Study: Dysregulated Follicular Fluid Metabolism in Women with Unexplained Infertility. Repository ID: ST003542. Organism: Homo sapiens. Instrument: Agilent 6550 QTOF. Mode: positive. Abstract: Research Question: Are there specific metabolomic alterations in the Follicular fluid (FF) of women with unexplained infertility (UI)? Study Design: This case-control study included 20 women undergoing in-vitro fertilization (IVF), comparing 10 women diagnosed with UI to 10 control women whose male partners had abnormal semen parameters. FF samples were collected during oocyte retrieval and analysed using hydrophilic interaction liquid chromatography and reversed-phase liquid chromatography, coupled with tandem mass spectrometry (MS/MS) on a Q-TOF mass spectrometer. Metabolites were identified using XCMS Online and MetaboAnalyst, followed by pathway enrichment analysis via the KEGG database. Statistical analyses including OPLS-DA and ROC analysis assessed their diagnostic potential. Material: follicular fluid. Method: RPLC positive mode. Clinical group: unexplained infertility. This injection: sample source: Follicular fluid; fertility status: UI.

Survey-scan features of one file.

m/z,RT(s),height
175.0744,1321,3.7e2
163.1111,1321,3.7e2
542.5908,1321,3.7e2
316.9366,1321,3.7e2
153.0589,1322,5.0e2
201.0981,1322,4.4e2
478.6147,1322,4.3e2
484.6299,1322,3.2e2
127.0366,1323,1.4e3
187.0611,1323,6.5e2
103.0535,1323,4.8e2
161.0949,1323,4.3e2
161.0372,1323,4.2e2
109.0279,1324,5.4e2
140.0336,1324,3.5e2
193.0476,1324,3.4e2
536.5731,1324,3.4e2
654.4892,1324,2.9e2
148.0398,1325,5.8e2
253.1058,1325,4.0e2
211.0925,1325,3.8e2
370.7129,1325,3.6e2
156.1368,1325,3.5e2
134.8859,1325,3.2e2
109.0643,1326,9.4e2
146.0668,1326,6.1e2
540.5897,1326,3.3e2
166.0503,1327,6.4e2
205.0836,1327,3.8e2
252.7983,1327,3.5e2
147.0235,1327,3.2e2
101.0592,1328,3.7e2
101.0784,1328,3.5e2
112.8945,1328,3.2e2
198.1203,1328,3.2e2
238.0578,1330,5.5e2
144.9985,1330,4.8e2
206.9851,1330,3.4e2
181.1208,1330,3.4e2
238.0989,1330,3.1e2
422.6793,1330,3.1e2
144.0640,1333,5.2e2
151.0386,1333,5.2e2
166.0852,1333,5.1e2
191.0805,1333,3.4e2
135.0527,1334,1.6e3
145.0371,1334,5.7e2
172.0162,1334,5.0e2
209.1158,1334,4.2e2
310.0748,1334,4.1e2
177.1261,1334,3.0e2
248.8049,1335,8.0e2
195.0631,1335,6.1e2
182.0759,1335,4.9e2
233.0777,1335,4.8e2
118.0645,1335,4.3e2
154.0470,1336,9.9e2
202.1783,1336,5.4e2
115.0744,1336,4.6e2
173.0574,1336,4.2e2
268.1525,1337,4.7e2
197.0752,1337,4.3e2
101.0188,1337,4.0e2
200.0000,1337,3.3e2
137.0410,1338,6.4e2
229.0858,1338,6.2e2
190.8467,1338,5.4e2
145.0435,1338,4.3e2
420.6568,1338,4.1e2
174.0554,1339,6.2e2
155.1057,1339,6.0e2
484.6310,1339,4.2e2
240.0833,1339,4.0e2
164.0474,1339,3.7e2
160.0530,1340,7.9e2
240.0535,1340,4.9e2
536.5731,1340,4.7e2
188.0690,1340,4.5e2
134.0598,1340,4.4e2
434.8550,1340,4.1e2
255.0456,1340,3.7e2
362.6976,1340,3.3e2
146.0906,1340,2.9e2
360.7021,1342,5.1e2
190.9304,1342,4.9e2
254.8215,1342,4.8e2
206.9859,1342,4.3e2
257.0608,1342,4.2e2
129.0677,1342,3.7e2
189.9711,1342,3.6e2
110.0696,1343,1.0e3
137.1316,1343,5.4e2
175.0174,1343,4.6e2
211.0899,1343,3.8e2
236.0679,1343,3.6e2
251.1989,1343,3.5e2
370.3518,1346,3.8e2
199.0930,1347,5.7e2
133.9732,1347,3.6e2
231.0822,1348,4.2e2
160.0501,1348,4.2e2
112.9779,1348,4.0e2
192.9276,1348,4.0e2
245.1005,1349,3.7e2
163.0365,1350,1.1e3
268.1531,1350,3.2e2
255.1065,1350,2.8e2
125.1049,1351,6.1e2
145.1016,1351,4.2e2
407.1072,1351,4.1e2
240.0509,1353,5.1e2
181.1211,1353,4.3e2
165.0592,1353,3.9e2
199.9996,1353,3.7e2
154.1312,1353,3.7e2
150.0580,1353,3.6e2
165.1254,1353,3.4e2
127.0367,1354,1.2e3
145.0656,1354,7.6e2
126.0547,1354,5.3e2
163.1110,1354,4.3e2
284.2923,1354,3.2e2
209.1521,1355,5.1e2
376.2578,1355,3.8e2
484.6313,1355,3.7e2
253.1045,1355,3.6e2
229.0835,1357,6.6e2
478.6141,1357,4.1e2
223.1306,1357,3.0e2
267.0754,1358,3.6e2
310.0755,1359,3.3e2
227.0745,1360,4.2e2
540.5914,1360,3.8e2
101.0594,1361,3.6e2
544.5861,1361,3.4e2
125.0590,1362,1.0e3
162.0617,1362,6.3e2
181.0672,1362,5.6e2
165.0636,1362,4.3e2
133.9758,1362,4.0e2
199.0486,1362,3.1e2
510.8356,1362,3.1e2
267.0786,1362,2.4e2
137.0376,1364,5.3e2
189.9708,1364,4.4e2
221.0756,1364,2.5e2
125.0628,1365,6.9e2
153.0534,1365,4.6e2
143.0832,1365,3.0e2
168.0751,1365,2.8e2
240.0535,1366,4.8e2
235.0707,1366,4.2e2
218.0215,1366,3.4e2
174.0560,1369,4.8e2
268.1528,1369,4.2e2
207.0787,1370,5.3e2
316.9369,1370,4.8e2
196.8621,1370,3.1e2
279.2301,1371,4.7e2
161.0940,1371,3.8e2
162.0538,1373,5.7e2
